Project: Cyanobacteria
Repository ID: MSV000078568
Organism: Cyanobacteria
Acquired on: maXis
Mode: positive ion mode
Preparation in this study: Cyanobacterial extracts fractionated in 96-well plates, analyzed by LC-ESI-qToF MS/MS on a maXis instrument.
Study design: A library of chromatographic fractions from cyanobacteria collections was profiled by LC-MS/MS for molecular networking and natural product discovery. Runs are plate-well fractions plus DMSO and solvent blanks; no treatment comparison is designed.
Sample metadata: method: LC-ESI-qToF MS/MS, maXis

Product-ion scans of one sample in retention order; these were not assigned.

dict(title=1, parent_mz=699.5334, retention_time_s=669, mass=[159.042, 203.167, 227.057, 277.305, 363.100, 364.111, 431.121, 432.127, 499.141, 500.141, 567.160, 567.227, 613.697, 633.949, 635.181, 669.790, 670.288, 670.799], abundance=[17, 8, 70, 6, 24, 8, 100, 7, 29, 7, 31, 7, 8, 6, 11, 9, 7, 6])

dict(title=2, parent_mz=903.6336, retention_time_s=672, mass=[227.059, 363.095, 431.121, 460.447, 492.487, 493.490, 505.465, 519.491, 520.495, 521.502, 548.535, 606.578, 607.580, 635.185, 635.595, 703.205, 771.220, 886.987], abundance=[49, 16, 34, 33, 25, 21, 14, 33, 100, 38, 18, 33, 27, 31, 15, 17, 25, 18])

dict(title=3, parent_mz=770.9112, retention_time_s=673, mass=[146.194, 227.059, 228.064, 255.184, 298.939, 363.094, 390.102, 391.329, 431.122, 432.118, 441.438, 483.688, 499.147, 500.146, 522.864, 567.163, 635.178, 703.194], abundance=[10, 100, 9, 13, 12, 18, 9, 10, 20, 19, 10, 9, 37, 10, 10, 25, 16, 12])

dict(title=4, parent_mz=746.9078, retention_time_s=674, mass=[135.120, 148.078, 161.047, 227.055, 301.184, 337.004, 409.245, 440.108, 459.061, 499.142, 693.673, 694.681, 708.736, 709.723, 710.624, 710.727, 711.736, 712.726], abundance=[8, 9, 10, 9, 9, 9, 10, 10, 9, 11, 17, 9, 10, 100, 9, 60, 70, 11])

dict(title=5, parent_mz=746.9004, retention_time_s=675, mass=[91.022, 159.037, 227.057, 277.136, 278.018, 495.794, 498.788, 516.003, 519.482, 525.165, 526.521, 609.169, 693.890, 694.686, 709.719, 710.725, 711.721, 745.191], abundance=[7, 13, 13, 8, 8, 7, 9, 7, 8, 10, 7, 8, 8, 8, 100, 55, 30, 8])

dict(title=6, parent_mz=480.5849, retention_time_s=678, mass=[159.062, 227.057, 322.872, 371.335, 411.397, 440.462, 441.500, 442.516, 444.940, 452.239, 455.076], abundance=[56, 42, 60, 58, 66, 73, 45, 100, 71, 51, 58])

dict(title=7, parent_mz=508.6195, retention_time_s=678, mass=[102.138, 116.104, 186.973, 227.059, 235.248, 251.741, 303.129, 343.286, 360.928, 371.328, 381.467, 422.790, 466.727, 469.539, 472.024, 493.744, 506.083, 506.794], abundance=[68, 52, 59, 100, 63, 64, 56, 55, 71, 97, 67, 78, 51, 89, 58, 55, 63, 59])

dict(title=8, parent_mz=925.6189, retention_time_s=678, mass=[227.059, 363.095, 431.124, 521.484, 527.459, 528.461, 539.501, 540.512, 541.486, 542.484, 543.487, 555.505, 597.537, 627.553, 629.578, 907.989, 921.012, 922.003], abundance=[67, 79, 78, 57, 74, 50, 67, 53, 100, 98, 70, 65, 49, 53, 59, 68, 58, 84])

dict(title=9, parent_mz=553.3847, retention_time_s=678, mass=[337.082, 441.423, 497.517, 498.523, 499.520, 550.898], abundance=[4, 11, 100, 36, 8, 6])

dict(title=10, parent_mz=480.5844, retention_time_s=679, mass=[227.057, 228.069, 239.271, 252.993, 264.263, 277.056, 286.318, 317.113, 336.002, 371.339, 384.388, 410.835, 439.526, 441.490, 464.724, 477.754, 478.761, 479.021], abundance=[90, 64, 52, 53, 48, 48, 51, 58, 48, 60, 51, 53, 55, 100, 51, 55, 65, 84])

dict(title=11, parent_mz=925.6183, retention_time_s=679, mass=[227.056, 431.110, 516.488, 527.457, 531.469, 537.485, 541.478, 542.487, 543.489, 551.495, 592.557, 597.525, 627.548, 628.542, 907.976, 908.969, 922.007, 923.440], abundance=[89, 63, 53, 49, 44, 48, 45, 100, 71, 84, 66, 65, 53, 50, 53, 68, 83, 49])

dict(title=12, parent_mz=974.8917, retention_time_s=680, mass=[159.038, 227.058, 262.035, 295.075, 295.083, 363.099, 431.121, 494.799, 495.802, 522.857, 567.173, 635.169, 642.460, 703.203, 771.208, 839.245, 907.236, 972.192], abundance=[22, 100, 11, 15, 12, 38, 22, 18, 13, 18, 13, 11, 10, 13, 13, 15, 13, 15])

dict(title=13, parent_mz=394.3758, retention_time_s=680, mass=[134.157, 227.057, 252.101, 264.269, 310.030, 320.311, 345.346, 386.405], abundance=[100, 69, 59, 64, 59, 66, 66, 56])

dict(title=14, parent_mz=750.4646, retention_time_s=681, mass=[159.039, 193.040, 227.057, 299.297, 346.410, 363.097, 601.177, 654.643, 685.743, 695.676, 709.717, 710.718, 711.720, 711.871, 712.724, 713.742, 747.205, 748.208], abundance=[7, 5, 9, 5, 6, 6, 6, 7, 5, 5, 100, 36, 56, 6, 22, 6, 12, 6])

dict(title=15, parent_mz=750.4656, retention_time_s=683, mass=[227.062, 363.105, 441.520, 448.126, 488.991, 610.198, 645.629, 653.606, 654.657, 685.784, 693.684, 709.724, 710.726, 711.722, 712.729, 713.729, 747.208, 748.206], abundance=[13, 10, 8, 11, 7, 7, 7, 7, 7, 8, 10, 100, 76, 34, 32, 10, 11, 13])

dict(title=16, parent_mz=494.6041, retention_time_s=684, mass=[55.077, 159.038, 205.112, 227.057, 288.945, 289.317, 293.104, 295.083, 313.324, 350.796, 363.097, 378.064, 396.108, 430.434, 431.125, 453.997, 491.548, 492.785], abundance=[6, 10, 5, 100, 5, 6, 6, 8, 7, 5, 11, 5, 5, 5, 9, 7, 5, 31])

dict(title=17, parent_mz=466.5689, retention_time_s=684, mass=[227.063, 256.933, 282.953, 289.910, 315.315, 336.339, 343.699, 397.302, 411.329, 431.137, 459.406, 464.698, 464.746], abundance=[100, 62, 48, 51, 48, 62, 52, 56, 70, 60, 52, 60, 41])

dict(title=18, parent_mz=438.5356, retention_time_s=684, mass=[173.101, 184.983, 201.064, 210.179, 227.063, 244.056, 254.002, 295.082, 300.269, 301.315, 331.239, 371.339, 378.808, 399.754, 411.684], abundance=[53, 70, 51, 55, 49, 47, 76, 53, 62, 46, 57, 100, 50, 49, 49])

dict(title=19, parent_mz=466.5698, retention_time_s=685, mass=[159.041, 184.965, 189.111, 227.055, 261.125, 266.086, 299.257, 306.969, 347.375, 357.330, 359.343, 396.459, 397.176, 435.523, 462.708, 464.011, 464.749], abundance=[65, 63, 65, 84, 76, 76, 60, 57, 63, 56, 63, 67, 60, 67, 63, 65, 100])

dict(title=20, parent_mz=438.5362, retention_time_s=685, mass=[146.185, 148.818, 342.262, 357.323, 359.305, 360.427, 363.093], abundance=[81, 95, 86, 84, 98, 100, 91])

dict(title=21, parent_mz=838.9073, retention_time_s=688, mass=[159.038, 159.060, 179.194, 227.060, 228.064, 295.084, 363.100, 431.125, 432.124, 475.171, 499.139, 567.164, 635.176, 703.202, 704.195, 705.235, 771.225, 772.282], abundance=[13, 6, 7, 100, 11, 11, 22, 32, 7, 6, 29, 76, 30, 59, 8, 8, 12, 8])

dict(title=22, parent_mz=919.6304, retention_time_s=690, mass=[227.060, 363.106, 431.122, 438.712, 439.717, 466.759, 469.554, 470.554, 471.563, 476.485, 499.147, 503.484, 542.491, 591.547, 592.546, 677.618, 787.197, 918.011], abundance=[100, 31, 35, 89, 50, 35, 59, 35, 40, 25, 42, 28, 24, 70, 50, 30, 30, 25])

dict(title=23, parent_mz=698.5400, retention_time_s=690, mass=[159.039, 217.019, 227.059, 289.321, 295.113, 348.060, 363.099, 431.126, 475.022, 490.048, 499.140, 564.144, 567.163, 612.200, 647.076, 669.804, 696.333, 696.979], abundance=[27, 9, 100, 10, 12, 9, 21, 24, 9, 10, 18, 9, 38, 9, 9, 9, 13, 11])

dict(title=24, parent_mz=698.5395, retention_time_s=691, mass=[159.037, 159.162, 214.262, 227.060, 243.037, 249.240, 250.269, 295.192, 355.054, 363.093, 387.439, 431.119, 433.467, 491.455, 499.143, 514.949, 567.162, 635.191], abundance=[32, 10, 11, 100, 9, 9, 9, 9, 13, 41, 9, 44, 9, 10, 24, 10, 50, 9])

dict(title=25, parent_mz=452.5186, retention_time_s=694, mass=[97.873, 177.017, 184.974, 189.072, 207.190, 227.060, 233.105, 261.153, 261.274, 302.359, 319.129, 352.980, 381.991, 385.365, 410.425, 411.448, 446.362, 450.462], abundance=[46, 45, 46, 47, 48, 63, 46, 52, 63, 44, 58, 54, 49, 100, 47, 51, 48, 54])

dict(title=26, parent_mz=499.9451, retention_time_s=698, mass=[113.907, 159.039, 169.157, 184.971, 227.058, 228.065, 229.069, 269.162, 321.008, 363.100, 403.924, 423.952, 457.061, 470.450, 496.798, 497.506, 497.566, 498.061], abundance=[4, 19, 4, 8, 100, 8, 4, 5, 5, 23, 4, 4, 5, 4, 4, 4, 8, 4])

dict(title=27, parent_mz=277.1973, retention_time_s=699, mass=[52.030, 59.049, 95.116, 168.111, 176.192, 231.034, 236.165, 248.244, 254.187, 261.272, 275.251, 275.294], abundance=[81, 61, 84, 59, 80, 58, 62, 55, 56, 62, 73, 100])

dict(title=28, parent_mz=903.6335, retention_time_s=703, mass=[159.040, 227.061, 363.101, 431.121, 460.445, 492.486, 499.138, 519.487, 520.498, 521.499, 547.531, 548.539, 567.169, 606.575, 635.185, 635.589, 771.215, 886.979], abundance=[25, 100, 40, 33, 30, 37, 22, 32, 73, 54, 20, 20, 36, 59, 24, 20, 28, 24])

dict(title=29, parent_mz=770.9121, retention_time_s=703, mass=[159.038, 226.161, 227.058, 295.110, 363.098, 417.241, 431.120, 457.070, 474.120, 494.696, 499.140, 500.142, 567.159, 598.145, 635.185, 636.194, 703.196, 703.967], abundance=[37, 8, 100, 7, 48, 7, 32, 7, 7, 7, 21, 13, 12, 8, 29, 12, 9, 8])

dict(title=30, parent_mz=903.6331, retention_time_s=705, mass=[159.038, 227.060, 363.108, 431.111, 459.438, 460.445, 461.454, 492.492, 499.141, 519.488, 520.498, 521.506, 606.574, 625.569, 703.199, 771.226, 772.237, 885.999], abundance=[25, 100, 46, 37, 31, 39, 30, 31, 28, 63, 80, 24, 53, 44, 34, 34, 29, 38])

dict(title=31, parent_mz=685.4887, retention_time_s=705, mass=[77.061, 141.031, 159.039, 185.216, 227.060, 227.229, 272.305, 398.407, 406.049, 408.444, 422.750, 516.999, 551.259, 600.486, 601.672, 642.412, 679.958, 683.903], abundance=[48, 40, 81, 54, 100, 41, 41, 44, 46, 40, 44, 42, 54, 48, 40, 46, 44, 45])

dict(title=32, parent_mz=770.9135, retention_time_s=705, mass=[133.165, 159.038, 209.185, 227.059, 251.133, 295.077, 301.223, 363.098, 417.193, 431.120, 447.103, 473.303, 499.141, 567.165, 609.727, 635.181, 703.187, 704.942], abundance=[8, 40, 9, 100, 8, 9, 8, 35, 10, 33, 8, 8, 25, 18, 8, 10, 13, 8])

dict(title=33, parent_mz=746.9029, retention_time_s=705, mass=[121.048, 123.047, 138.166, 191.203, 227.059, 307.042, 525.083, 541.149, 653.612, 682.141, 693.182, 693.682, 706.645, 709.726, 710.726, 711.723, 712.802, 745.188], abundance=[5, 6, 5, 5, 8, 6, 9, 5, 5, 5, 6, 12, 6, 100, 22, 23, 5, 8])

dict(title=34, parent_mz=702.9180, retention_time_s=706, mass=[159.039, 227.058, 289.239, 363.101, 431.119, 499.139, 567.163, 635.179, 699.328, 699.834, 700.319], abundance=[12, 46, 5, 29, 100, 22, 23, 8, 14, 8, 5])

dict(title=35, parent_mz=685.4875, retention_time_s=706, mass=[159.037, 195.157, 227.064, 227.183, 228.066, 235.242, 325.345, 363.096, 367.429, 429.460, 431.116, 470.166, 549.418, 606.044, 614.676, 650.718, 683.810, 683.905], abundance=[53, 52, 83, 51, 55, 52, 65, 70, 60, 51, 100, 80, 53, 54, 57, 54, 53, 86])

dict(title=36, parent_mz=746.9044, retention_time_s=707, mass=[105.130, 128.122, 201.044, 227.054, 244.057, 270.114, 363.189, 374.057, 516.139, 607.765, 635.160, 653.616, 673.648, 693.678, 709.721, 710.725, 711.728, 745.199], abundance=[5, 5, 6, 11, 11, 5, 6, 6, 6, 5, 5, 9, 5, 7, 100, 20, 13, 9])

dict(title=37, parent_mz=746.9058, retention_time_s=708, mass=[201.043, 363.099, 433.268, 433.388, 499.125, 523.860, 524.466, 539.565, 643.112, 700.306, 709.721, 710.273, 710.717, 711.720, 743.914, 744.006, 744.905, 745.198], abundance=[8, 7, 6, 7, 6, 6, 6, 6, 7, 7, 100, 6, 30, 17, 6, 6, 7, 13])

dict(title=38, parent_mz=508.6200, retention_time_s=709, mass=[127.096, 135.075, 201.069, 227.054, 302.331, 304.864, 305.118, 336.970, 359.005, 364.967, 365.104, 371.337, 421.051, 435.221, 439.360, 459.981, 462.718, 491.075], abundance=[70, 61, 97, 72, 69, 75, 58, 67, 79, 60, 66, 64, 67, 60, 100, 81, 64, 67])

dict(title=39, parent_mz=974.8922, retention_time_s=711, mass=[159.036, 227.058, 295.076, 338.367, 360.179, 363.096, 431.120, 432.125, 466.765, 499.132, 567.160, 635.755, 703.068, 703.200, 771.206, 839.240, 852.217, 973.128], abundance=[23, 100, 11, 8, 8, 49, 41, 8, 10, 17, 10, 8, 9, 24, 12, 15, 8, 8])

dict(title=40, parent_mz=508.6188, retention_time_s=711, mass=[123.143, 182.040, 203.200, 271.923, 273.155, 306.960, 320.290, 336.966, 349.257, 354.837, 371.339, 396.107, 413.454, 450.415, 469.544, 504.095, 506.225, 506.797], abundance=[68, 61, 60, 48, 49, 49, 50, 44, 51, 45, 99, 48, 67, 72, 48, 48, 45, 100])

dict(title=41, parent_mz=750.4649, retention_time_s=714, mass=[115.103, 159.039, 183.052, 227.055, 229.057, 363.105, 431.126, 494.792, 556.783, 654.767, 693.693, 695.684, 709.720, 710.721, 711.722, 712.724, 747.208, 748.218], abundance=[5, 14, 5, 8, 5, 9, 6, 6, 5, 6, 8, 8, 100, 37, 42, 28, 7, 11])

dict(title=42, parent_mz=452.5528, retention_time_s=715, mass=[115.116, 158.974, 181.071, 216.776, 227.057, 253.004, 261.137, 266.271, 273.321, 320.736, 354.977, 384.076, 386.374, 388.675, 398.112, 409.201, 415.167, 450.429], abundance=[73, 82, 84, 80, 76, 92, 96, 73, 73, 100, 96, 78, 76, 94, 82, 59, 94, 98])

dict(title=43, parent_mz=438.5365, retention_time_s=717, mass=[108.009, 159.039, 175.121, 231.968, 255.788, 301.315, 323.838, 328.026, 369.229, 369.336, 371.341, 411.183, 428.338, 432.117, 436.486], abundance=[42, 46, 57, 57, 49, 34, 54, 48, 47, 53, 100, 46, 47, 57, 49])

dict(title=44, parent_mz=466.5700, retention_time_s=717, mass=[159.038, 227.064, 365.097, 399.400, 431.116, 447.312, 451.660, 464.502, 464.734, 464.768], abundance=[44, 100, 41, 42, 36, 39, 46, 37, 45, 38])

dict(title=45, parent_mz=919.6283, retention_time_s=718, mass=[227.058, 295.082, 363.094, 480.491, 503.485, 504.487, 505.495, 531.476, 537.498, 565.540, 591.543, 678.641, 815.924, 832.936, 858.925, 899.974, 901.980, 917.985], abundance=[40, 17, 27, 23, 74, 59, 15, 18, 32, 17, 44, 20, 15, 19, 16, 15, 15, 100])

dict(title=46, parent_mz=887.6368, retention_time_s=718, mass=[159.038, 161.001, 227.057, 295.085, 431.120, 499.151, 515.485, 533.516, 575.526, 577.538, 593.564, 715.097, 755.491, 757.944, 786.205, 827.948, 863.056, 869.985], abundance=[51, 33, 100, 40, 71, 31, 36, 43, 47, 44, 31, 31, 31, 33, 35, 35, 35, 44])

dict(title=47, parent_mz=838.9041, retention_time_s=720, mass=[91.022, 159.037, 227.058, 228.063, 295.010, 319.300, 342.345, 363.097, 431.120, 432.132, 499.139, 567.161, 568.157, 635.178, 636.165, 703.200, 705.208, 837.161], abundance=[6, 11, 100, 11, 5, 5, 5, 22, 15, 12, 8, 33, 11, 11, 6, 20, 6, 7])

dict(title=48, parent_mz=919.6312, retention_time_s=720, mass=[227.058, 465.454, 503.484, 504.494, 531.505, 537.501, 565.514, 566.510, 567.178, 591.547, 607.546, 608.574, 677.603, 815.913, 831.937, 857.921, 901.974, 917.983], abundance=[19, 11, 34, 16, 10, 11, 14, 12, 10, 14, 10, 11, 14, 12, 15, 10, 13, 100])

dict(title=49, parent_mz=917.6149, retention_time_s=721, mass=[159.045, 227.060, 363.101, 431.123, 503.482, 504.490, 505.485, 537.503, 538.515, 565.517, 591.546, 608.540, 677.610, 815.928, 830.901, 857.943, 899.956, 900.965], abundance=[26, 100, 27, 38, 78, 41, 21, 58, 23, 26, 51, 20, 20, 21, 27, 23, 21, 24])

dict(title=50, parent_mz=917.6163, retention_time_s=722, mass=[159.039, 227.056, 431.121, 492.472, 503.486, 504.482, 536.495, 537.511, 538.503, 565.522, 591.548, 607.542, 814.910, 830.934, 832.934, 857.930, 858.931, 899.961], abundance=[37, 100, 26, 21, 30, 23, 19, 22, 30, 37, 26, 23, 21, 21, 24, 29, 18, 20])

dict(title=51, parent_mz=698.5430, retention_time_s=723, mass=[159.042, 195.150, 227.057, 291.341, 295.077, 336.231, 353.065, 363.100, 394.073, 431.118, 457.043, 499.140, 567.157, 568.174, 635.185, 695.985, 696.820, 697.008], abundance=[18, 10, 100, 9, 18, 11, 10, 20, 10, 53, 10, 20, 28, 17, 24, 9, 11, 10])

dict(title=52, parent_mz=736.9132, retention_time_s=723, mass=[159.040, 175.191, 227.057, 295.071, 322.166, 363.097, 431.122, 495.812, 499.137, 502.214, 567.151, 598.138, 671.931, 712.474, 734.212, 735.021, 735.191, 736.923], abundance=[12, 11, 100, 10, 10, 12, 26, 18, 17, 13, 15, 10, 12, 11, 10, 10, 11, 11])

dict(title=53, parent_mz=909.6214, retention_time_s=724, mass=[227.060, 363.105, 431.116, 432.109, 475.483, 488.497, 499.134, 575.540, 576.541, 577.552, 635.177, 661.620, 662.620, 663.627, 771.230, 906.002, 907.011, 908.023], abundance=[100, 32, 53, 15, 17, 18, 21, 24, 29, 37, 23, 16, 36, 38, 33, 46, 41, 17])

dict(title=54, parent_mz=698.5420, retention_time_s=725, mass=[151.006, 151.888, 159.040, 227.057, 363.100, 364.105, 431.117, 557.141, 558.669, 567.163, 568.152, 572.751, 588.297, 635.179, 695.143, 695.908, 695.990, 696.842], abundance=[7, 8, 12, 100, 18, 8, 54, 10, 8, 45, 7, 7, 9, 11, 8, 12, 9, 9])

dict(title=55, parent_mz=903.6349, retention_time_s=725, mass=[227.059, 459.442, 473.461, 499.144, 515.494, 516.503, 520.501, 547.536, 575.546, 576.551, 577.554, 635.188, 661.625, 662.627, 663.635, 703.207, 771.230, 871.965], abundance=[17, 9, 10, 8, 33, 13, 11, 10, 73, 30, 7, 15, 100, 43, 14, 10, 15, 9])

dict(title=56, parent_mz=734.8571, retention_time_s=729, mass=[159.036, 159.070, 167.139, 227.059, 267.217, 295.084, 353.052, 363.108, 364.132, 431.125, 457.076, 499.144, 508.829, 667.848, 698.822, 699.329, 703.195, 733.167], abundance=[25, 12, 9, 100, 10, 10, 11, 14, 10, 30, 9, 13, 10, 9, 10, 10, 14, 26])

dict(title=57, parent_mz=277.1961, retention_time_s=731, mass=[137.176, 147.156, 179.149, 213.963, 274.736, 275.254, 275.290], abundance=[68, 70, 68, 86, 61, 100, 82])

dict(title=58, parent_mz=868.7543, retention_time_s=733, mass=[159.040, 213.227, 227.059, 229.060, 263.246, 363.099, 431.121, 499.145, 567.159, 567.646, 592.550, 593.553, 635.185, 703.208, 731.145, 737.236, 866.062, 867.024], abundance=[24, 13, 100, 22, 12, 41, 41, 22, 25, 11, 13, 14, 19, 20, 13, 12, 15, 19])

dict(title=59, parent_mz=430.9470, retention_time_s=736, mass=[158.999, 227.005, 228.009], abundance=[14, 100, 11])

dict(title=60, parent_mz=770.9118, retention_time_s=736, mass=[135.084, 159.000, 178.144, 193.237, 227.003, 228.004, 229.010, 295.045, 363.010, 365.385, 431.014, 446.993, 467.952, 499.021, 516.397, 567.022, 635.021, 704.034], abundance=[7, 38, 8, 8, 100, 13, 7, 7, 38, 8, 38, 7, 11, 30, 7, 22, 21, 7])

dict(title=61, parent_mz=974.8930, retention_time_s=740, mass=[159.039, 227.057, 228.064, 295.078, 363.096, 363.156, 367.433, 431.126, 494.809, 495.814, 499.143, 590.627, 703.198, 704.215, 771.216, 839.237, 873.261, 907.278], abundance=[15, 100, 10, 15, 27, 11, 9, 25, 12, 16, 11, 10, 26, 11, 14, 25, 10, 10])

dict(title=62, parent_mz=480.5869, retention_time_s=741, mass=[91.020, 135.113, 227.052, 302.319, 303.677, 315.934, 343.291, 375.128, 413.478, 426.651, 434.230, 436.698, 438.663, 461.521, 477.738, 478.683, 478.776], abundance=[98, 64, 76, 60, 64, 67, 78, 64, 100, 62, 71, 74, 83, 62, 71, 72, 90])

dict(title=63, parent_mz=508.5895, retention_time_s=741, mass=[183.023, 208.980, 231.244, 311.063, 361.966, 371.317, 371.357, 422.185, 431.141, 439.090, 439.365, 439.987, 466.474, 475.721, 493.784, 506.775, 506.815, 506.872], abundance=[93, 93, 81, 80, 100, 83, 96, 74, 94, 74, 78, 93, 83, 76, 81, 85, 87, 80])

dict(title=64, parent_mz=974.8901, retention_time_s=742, mass=[159.037, 227.058, 295.075, 363.100, 364.104, 431.125, 438.715, 466.736, 567.165, 703.214, 704.222, 771.214, 792.225, 839.244, 840.262, 907.243, 971.142, 972.158], abundance=[13, 100, 19, 45, 13, 47, 11, 13, 19, 46, 15, 19, 11, 19, 15, 29, 16, 13])

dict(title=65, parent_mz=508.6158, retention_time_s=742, mass=[227.066, 267.236, 302.315, 322.879, 358.874, 372.318, 373.152, 395.483, 413.467, 427.284, 441.504, 453.375, 453.663, 464.099, 472.037, 489.991, 503.363, 506.766], abundance=[51, 47, 51, 55, 53, 51, 54, 45, 43, 53, 43, 53, 54, 43, 53, 59, 43, 100])

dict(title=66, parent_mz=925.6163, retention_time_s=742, mass=[74.043, 159.004, 159.036, 217.019, 227.058, 244.068, 407.156, 431.117, 539.504, 583.146, 587.654, 652.186, 683.619, 684.635, 863.927, 907.949, 922.465, 923.968], abundance=[18, 22, 29, 18, 57, 20, 18, 56, 25, 26, 18, 19, 67, 22, 24, 18, 23, 100])

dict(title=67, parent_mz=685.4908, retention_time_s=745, mass=[227.060], abundance=[100])

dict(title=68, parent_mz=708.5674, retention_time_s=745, mass=[159.041, 227.060, 312.346, 383.324, 439.413, 440.415, 495.504, 496.506, 497.511, 505.940, 551.594, 552.596, 607.686, 640.881, 663.774, 664.777, 665.776, 666.806], abundance=[10, 13, 7, 10, 32, 14, 89, 49, 11, 7, 67, 15, 28, 8, 100, 56, 12, 18])

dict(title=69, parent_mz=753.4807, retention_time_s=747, mass=[227.059, 312.087, 420.953, 586.920, 685.763, 686.761, 687.768, 688.782, 703.224, 709.723, 710.723, 711.722, 712.721], abundance=[6, 4, 4, 4, 100, 27, 9, 4, 4, 21, 13, 15, 7])

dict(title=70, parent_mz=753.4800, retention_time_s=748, mass=[147.191, 188.196, 301.987, 363.090, 424.499, 431.121, 448.122, 669.809, 685.760, 686.763, 687.771, 688.767, 695.676, 709.711, 710.719, 711.714, 712.721, 750.869], abundance=[6, 6, 7, 7, 7, 6, 9, 6, 100, 54, 20, 8, 7, 23, 21, 28, 12, 9])

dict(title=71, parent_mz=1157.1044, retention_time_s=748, mass=[217.026, 227.055, 353.292, 431.117, 494.798, 494.886, 495.671, 495.802, 496.808, 499.139, 499.601, 683.413, 686.763, 883.175], abundance=[5, 24, 4, 9, 100, 7, 5, 64, 16, 13, 5, 5, 6, 4])

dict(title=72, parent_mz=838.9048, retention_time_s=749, mass=[159.039, 173.158, 177.218, 227.057, 228.066, 363.098, 431.120, 499.136, 567.160, 569.163, 635.179, 636.187, 703.198, 704.183, 704.219, 704.955, 705.948, 771.221], abundance=[14, 9, 9, 100, 8, 27, 38, 15, 88, 9, 37, 6, 46, 7, 7, 6, 8, 27])

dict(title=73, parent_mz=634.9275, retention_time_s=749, mass=[159.038, 161.046, 183.873, 227.057, 234.270, 295.076, 354.424, 363.051, 363.097, 363.928, 364.108, 424.840, 431.118, 432.133, 499.133, 567.160, 632.655, 632.930], abundance=[42, 6, 6, 100, 6, 8, 6, 7, 73, 6, 9, 6, 75, 6, 22, 13, 7, 8])
